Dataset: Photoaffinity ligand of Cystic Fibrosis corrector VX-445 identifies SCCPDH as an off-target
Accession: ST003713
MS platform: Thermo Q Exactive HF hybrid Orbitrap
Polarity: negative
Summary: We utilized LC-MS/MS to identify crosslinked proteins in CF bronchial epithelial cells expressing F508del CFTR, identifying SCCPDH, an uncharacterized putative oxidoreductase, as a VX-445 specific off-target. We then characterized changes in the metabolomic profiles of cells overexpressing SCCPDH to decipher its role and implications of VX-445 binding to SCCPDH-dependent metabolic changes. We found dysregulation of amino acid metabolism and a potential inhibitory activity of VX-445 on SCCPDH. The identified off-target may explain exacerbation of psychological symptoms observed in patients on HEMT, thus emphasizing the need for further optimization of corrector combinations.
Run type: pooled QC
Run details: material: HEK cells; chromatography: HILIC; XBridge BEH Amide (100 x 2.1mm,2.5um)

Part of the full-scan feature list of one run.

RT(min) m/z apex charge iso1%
7.86 317.007 2.7e4 - -
7.86 516.053 2.1e4 - -
7.86 232.931 2.7e4 - -
7.86 287.987 2.2e4 - -
7.86 235.942 1.7e4 - -
7.87 104.035 1.2e5 - -
7.87 231.023 5.1e4 - -
7.87 247.971 1.8e4 - -
7.88 229.998 1.6e4 - -
7.89 414.079 1.9e4 - -
7.89 273.071 2.0e4 - -
7.90 236.015 4.7e4 - -
7.91 104.035 8.8e4 - -
7.94 171.946 2.2e4 - -
7.96 96.970 1.1e5 - -
7.97 131.045 6.6e4 - -
7.98 370.089 2.9e4 - -
7.98 242.080 8.1e4 1 8
8.00 173.926 3.8e4 - -
8.01 162.839 2.3e4 - -
8.04 132.867 8.9e4 - -
8.04 146.965 8.7e4 - -
8.04 160.841 2.5e4 - -
8.05 96.970 1.1e5 - -
8.07 134.864 5.8e4 - -
8.07 136.862 2.6e4 - -
8.08 102.957 1.8e4 - -
8.12 96.970 1.0e5 - -
8.12 134.894 3.5e4 - -
8.12 180.973 1.7e4 - -
8.12 115.920 1.0e5 - -
8.13 119.946 1.8e4 - -
8.13 164.956 2.4e4 - -
8.14 131.082 3.0e4 - -
8.14 174.088 2.5e4 - -
8.15 118.923 2.2e4 - -
8.16 129.975 3.7e4 - -
8.16 96.970 1.0e5 - -
8.20 238.994 3.2e4 - -
8.21 282.036 2.4e4 - -
8.23 215.052 2.4e4 - -
8.23 270.932 1.8e4 - -
8.24 500.073 2.3e4 - -
8.25 521.133 4.9e4 - -
8.25 479.094 2.0e4 - -
8.26 478.091 1.2e5 - -
8.26 309.076 2.9e4 - -
8.26 635.144 1.1e5 - -
8.26 272.089 5.3e4 - -
8.27 358.988 1.9e4 - -
8.27 407.003 2.2e4 - -
8.27 325.991 2.6e4 - -
8.27 615.159 2.3e4 - -
8.27 406.002 1.2e5 - -
8.27 614.165 5.4e4 - -
8.27 657.127 3.1e4 - -
8.27 76.520 3.0e4 - -
8.28 100.933 1.5e5 - -
8.28 390.029 2.5e4 - -
8.28 481.013 1.7e4 - -
8.28 667.080 2.9e4 1 41
8.28 679.107 1.6e4 - -
8.28 636.147 3.3e4 - -
8.29 106.041 6.1e4 - -
8.29 191.019 3.8e4 - -
8.29 451.002 2.3e4 - -
8.29 404.054 5.5e4 - -
8.29 447.007 2.7e4 - -
8.29 235.004 2.7e4 - -
8.30 666.073 5.1e4 - -
8.30 426.037 2.7e4 1 43
8.30 252.995 2.3e4 - -
8.30 381.019 2.1e4 - -
8.30 249.019 1.7e4 - -
8.30 187.941 5.5e4 - -
8.30 329.062 4.2e4 - -
8.30 361.997 2.8e4 - -
8.30 349.013 2.6e4 - -
8.30 317.006 3.1e4 - -
8.30 427.984 2.6e4 - -
8.30 367.003 2.5e4 - -
8.30 261.003 2.1e4 - -
8.31 100.933 1.5e5 - -
8.31 396.046 5.4e4 - -
8.31 232.931 2.7e4 - -
8.31 334.997 2.5e4 - -
8.31 330.055 1.8e4 - -
8.31 320.063 3.9e4 - -
8.31 202.997 3.9e4 - -
8.31 299.016 2.1e4 - -
8.31 220.988 2.0e4 - -
8.31 689.064 2.0e4 - -
8.31 390.871 1.9e4 - -
8.31 138.984 1.2e5 - -
8.31 359.996 5.6e4 1 20
8.31 153.000 5.2e4 - -
8.31 170.991 5.0e4 - -
8.31 134.047 5.0e4 - -
8.31 267.010 2.8e4 - -
8.32 133.013 1.2e5 - -
8.32 92.996 6.7e4 - -
8.32 167.997 2.7e4 - -
8.32 285.001 2.5e4 - -
8.32 431.016 2.2e4 - -
8.32 273.979 1.8e4 - -
8.33 203.067 1.7e5 1 7
8.33 259.001 3.7e4 - -
8.33 146.987 2.7e4 - -
8.33 302.991 2.4e4 - -
8.33 448.018 2.2e4 - -
8.33 331.022 1.7e4 - -
8.33 146.045 7.6e4 - -
8.33 367.105 5.4e4 - -
8.33 277.033 4.2e4 - -
8.33 355.020 2.9e4 - -
8.33 399.009 2.3e4 - -
8.33 175.072 2.0e4 - -
8.33 115.003 1.9e4 - -
8.33 419.033 2.0e4 - -
8.33 449.006 1.9e4 - -
8.33 90.010 5.9e4 - -
8.33 424.032 3.4e4 - -
8.33 185.006 2.3e4 - -
8.33 188.981 2.2e4 - -
8.33 333.018 2.1e4 - -
8.33 289.012 2.0e4 - -
8.33 286.996 1.8e4 - -
8.33 96.970 1.5e5 - -
8.33 87.009 5.1e4 - -
8.33 226.995 2.9e4 - -
8.33 130.992 2.6e4 - -
8.33 218.033 2.4e4 - -
8.33 118.926 2.1e4 - -
8.34 393.072 6.0e4 1 14
8.34 277.973 4.5e4 - -
8.34 176.997 2.6e4 - -
8.34 209.004 2.6e4 - -
8.34 418.183 2.6e4 - -
8.34 653.141 2.3e4 - -
8.34 180.973 1.7e4 - -
8.34 572.258 1.7e4 - -
8.34 278.982 3.6e4 - -
8.34 293.049 2.9e4 - -
8.34 125.024 2.2e4 - -
8.34 417.000 2.0e4 - -
8.34 133.013 8.9e4 - -
8.34 117.928 8.3e4 1 9
8.34 128.996 2.1e4 - -
8.34 261.979 1.8e4 - -
8.34 161.045 1.0e5 - -
8.34 114.933 3.5e4 - -
8.34 412.032 2.7e4 - -
8.34 99.009 1.6e4 - -
8.35 152.996 2.6e4 - -
8.35 135.029 4.6e4 - -
8.35 242.052 1.7e5 - -
8.35 146.938 5.3e4 - -
8.35 269.088 1.8e4 - -
8.35 96.970 1.4e5 - -
8.35 84.009 2.6e4 - -
8.35 194.988 2.3e4 - -
8.36 526.120 2.7e4 - -
8.37 466.015 1.9e4 - -
8.37 414.044 9.4e4 1 12
8.37 482.031 3.3e4 - -
8.37 445.981 2.3e4 - -
8.38 444.033 2.1e4 - -
8.45 324.032 3.1e4 1 24
8.45 96.970 1.0e5 - -
8.45 132.030 9.8e4 1 6
8.45 391.017 2.4e4 - -
8.50 129.975 2.7e4 - -
8.52 100.933 1.4e5 - -
8.52 96.970 1.1e5 - -
8.52 134.047 4.8e4 - -
8.53 146.965 7.3e4 - -
8.53 134.864 5.9e4 - -
8.53 162.839 1.8e4 - -
8.54 132.867 8.0e4 - -
8.54 160.841 1.9e4 - -
8.56 168.043 7.8e4 - -
8.56 132.867 8.8e4 - -
8.56 189.051 5.3e4 - -
8.57 228.064 1.1e5 1 8
8.57 136.862 2.4e4 - -
8.61 164.956 6.4e4 - -
8.61 202.998 2.0e4 - -
8.61 170.991 3.5e4 - -
8.61 220.988 1.8e4 - -
8.62 138.984 5.8e4 - -
8.62 280.036 2.2e4 - -
8.62 252.995 1.6e4 - -
8.62 188.981 2.0e4 - -
8.63 231.932 1.5e5 - -
8.63 187.941 4.1e4 - -
8.63 261.073 7.1e4 - -
8.63 178.884 3.0e4 - -
8.63 554.825 1.8e4 - -
8.63 158.925 1.8e4 - -
8.64 336.888 4.8e4 - -
8.64 191.019 4.5e4 - -
8.64 434.865 4.3e4 - -
8.64 532.843 3.6e4 - -
8.64 216.928 1.1e5 - -
8.64 90.010 5.4e4 - -
8.64 510.861 2.5e4 - -
8.64 444.820 1.8e4 - -
8.64 630.820 1.8e4 - -
8.65 314.906 1.0e5 - -
8.65 292.924 7.5e4 - -
8.65 196.894 1.5e5 - -
8.65 176.935 1.2e5 - -
8.65 412.883 8.6e4 - -
8.67 197.895 1.8e4 - -
8.68 445.016 2.2e4 - -
8.69 456.847 2.0e4 - -
8.69 241.892 1.6e4 - -
8.69 198.918 3.2e4 - -
8.69 159.965 2.1e4 - -
8.69 347.040 5.7e4 1 13
8.70 316.854 1.9e4 - -
8.74 100.933 9.3e4 - -
8.75 313.045 4.2e4 - -
8.81 134.894 1.9e4 - -
8.82 229.012 5.1e4 - -
8.85 291.944 7.8e4 - -
8.85 91.030 3.0e4 - -
8.85 289.982 1.9e4 - -
8.86 100.933 1.1e5 - -
8.87 293.939 3.6e4 - -
8.92 132.867 8.1e4 - -
8.92 146.965 3.2e4 - -
8.94 321.131 2.5e4 - -
8.95 273.038 1.7e4 - -
8.98 100.933 8.6e4 - -
9.01 300.049 8.0e4 - -
9.05 405.092 3.9e4 - -
9.05 307.115 1.2e5 1 13
9.10 106.041 7.7e4 - -
9.11 100.933 8.3e4 - -
9.14 131.082 5.0e4 - -
9.14 467.035 1.7e4 - -
9.19 247.057 2.8e4 - -
9.25 100.933 7.3e4 - -
9.27 91.030 3.0e4 - -
9.28 241.012 4.2e4 - -
9.28 322.045 5.2e4 - -
9.30 362.051 1.2e5 1 13
9.30 460.029 1.9e4 - -
9.35 195.051 2.8e4 - -
9.35 456.848 1.8e4 - -
9.36 145.098 1.6e5 - -
9.36 133.014 8.5e4 - -
9.37 434.865 3.5e4 - -
9.37 532.844 2.2e4 - -
9.38 100.933 8.3e4 - -
9.38 159.965 2.1e4 - -
9.41 91.030 2.9e4 - -
9.41 170.991 2.4e4 - -
9.41 171.006 2.7e4 - -
9.44 371.015 2.0e4 - -
9.44 220.988 1.9e4 - -
9.44 273.038 1.7e5 1 7
9.45 292.924 3.6e4 - -
9.45 264.978 1.8e4 - -
9.47 357.000 3.4e4 - -
9.49 259.023 9.1e4 - -
9.49 412.883 5.1e4 - -
9.53 258.039 4.6e4 - -
9.54 194.946 1.5e5 - -
9.54 176.936 8.0e4 - -
9.54 314.906 7.8e4 - -
9.56 178.884 1.9e4 - -
9.64 348.001 3.8e4 - -
9.66 90.010 5.9e4 - -
9.66 284.916 2.4e4 - -
9.69 289.034 3.0e4 - -
9.73 248.910 1.6e4 - -
9.74 226.928 2.1e4 - -
9.76 134.047 6.3e4 - -
9.81 342.088 4.9e4 - -
9.81 91.030 3.0e4 - -
9.87 259.023 5.9e4 - -
9.89 275.125 5.0e4 - -
9.90 91.030 2.9e4 - -
9.93 261.109 2.1e4 - -
9.94 354.062 6.0e4 - -
9.96 782.063 2.6e4 - -
9.96 730.092 2.4e4 1 31
9.96 252.995 1.7e4 - -
9.97 663.107 1.1e5 1 24
9.97 202.998 1.9e4 - -
9.97 377.114 4.8e4 1 18
9.97 880.040 1.7e4 - -
9.97 540.055 7.9e4 1 18
9.98 760.081 8.1e4 - -
9.98 858.059 1.8e4 1 35
9.98 761.085 2.1e4 - -
9.99 285.001 1.7e4 - -
10.04 319.037 1.1e5 - -
10.04 191.019 1.0e5 - -
10.04 438.998 1.9e4 - -
10.05 341.019 3.2e4 - -
10.05 243.042 4.1e4 - -
10.06 100.933 6.6e4 - -
10.06 223.056 3.7e4 - -
10.07 90.010 6.0e4 - -
10.08 259.023 5.8e4 - -
10.08 91.030 3.1e4 - -
10.09 90.010 5.6e4 - -
10.10 193.926 4.0e4 - -
10.11 91.030 2.9e4 - -
10.11 149.936 4.2e4 - -
10.11 146.923 3.3e4 - -
10.15 116.928 1.7e5 - -
10.16 91.030 2.7e4 - -
10.18 100.933 6.2e4 - -
10.18 91.030 3.1e4 - -
10.20 104.025 4.4e4 - -
10.22 91.030 2.6e4 - -
10.23 338.067 2.0e4 - -
10.26 91.030 2.8e4 - -
10.27 107.025 5.1e4 - -
10.27 95.025 3.4e4 - -
10.28 96.960 9.5e4 - -
10.28 558.066 2.6e4 - -
10.29 613.142 6.6e4 1 26
10.29 96.960 1.1e5 - -
10.30 91.030 2.7e4 - -
10.30 106.041 9.0e4 - -
10.30 109.040 3.9e4 - -
10.31 107.025 5.0e4 - -
10.32 158.978 1.7e5 - -
10.33 132.867 6.8e4 - -
10.33 194.937 1.8e4 - -
10.34 130.983 5.2e4 - -
10.34 262.922 1.9e4 - -
10.34 232.932 2.4e4 - -
10.36 98.956 3.8e4 - -
10.36 91.030 2.5e4 - -
10.37 112.985 1.6e5 - -
10.37 100.933 8.7e4 - -
10.38 116.928 1.7e5 - -
10.39 136.939 1.7e4 - -
10.39 132.980 6.3e4 - -
10.39 120.954 1.9e4 - -
10.39 726.021 1.6e4 - -
10.40 98.956 6.9e4 - -
10.40 262.930 2.4e4 - -
10.40 275.957 2.1e4 - -
10.40 336.521 1.9e4 2 49
10.40 131.984 5.8e4 - -
10.40 608.081 5.4e4 - -
10.40 164.934 1.1e5 - -
10.40 306.909 1.9e4 - -
10.40 386.940 6.8e4 - -
10.40 144.923 3.9e4 - -
10.40 278.916 3.6e4 1 28
10.40 388.937 3.1e4 - -
10.40 288.937 2.9e4 - -
10.40 86.994 2.2e4 - -
10.40 246.960 1.9e4 - -
10.41 210.950 7.5e4 1 22
10.41 164.944 6.3e4 - -
10.41 90.010 5.8e4 - -
10.41 134.047 5.3e4 - -
10.41 387.941 3.0e4 - -
10.41 100.933 1.0e5 - -
10.41 102.988 3.9e4 - -
10.41 175.968 2.3e4 - -
10.41 129.936 2.2e4 - -
10.41 392.907 1.7e4 - -
10.41 674.051 7.1e4 1 37
10.41 304.909 2.5e4 - -
10.41 192.939 2.0e4 - -
10.41 98.964 1.7e4 - -
10.41 112.985 1.6e5 - -
10.41 173.926 5.5e4 - -
10.41 278.925 3.8e4 - -
10.42 100.933 1.1e5 - -
10.42 226.966 3.4e4 - -
10.42 289.949 3.2e4 - -
10.42 210.941 3.2e4 - -
10.42 116.986 4.2e4 - -
10.42 500.920 1.9e4 - -
10.43 148.949 3.0e4 - -
10.43 99.926 2.7e4 - -
10.43 91.030 2.6e4 - -
10.44 106.041 8.9e4 - -
10.45 100.933 9.2e4 - -
10.45 160.982 4.1e4 - -
10.46 158.986 2.9e4 - -
10.48 100.933 6.8e4 - -
10.50 112.985 1.7e5 - -
10.50 104.025 3.9e4 - -
10.50 91.030 2.8e4 - -
10.51 116.928 1.6e5 - -
10.52 91.030 3.0e4 - -
10.52 89.024 1.7e5 - -
10.52 116.928 1.4e5 - -
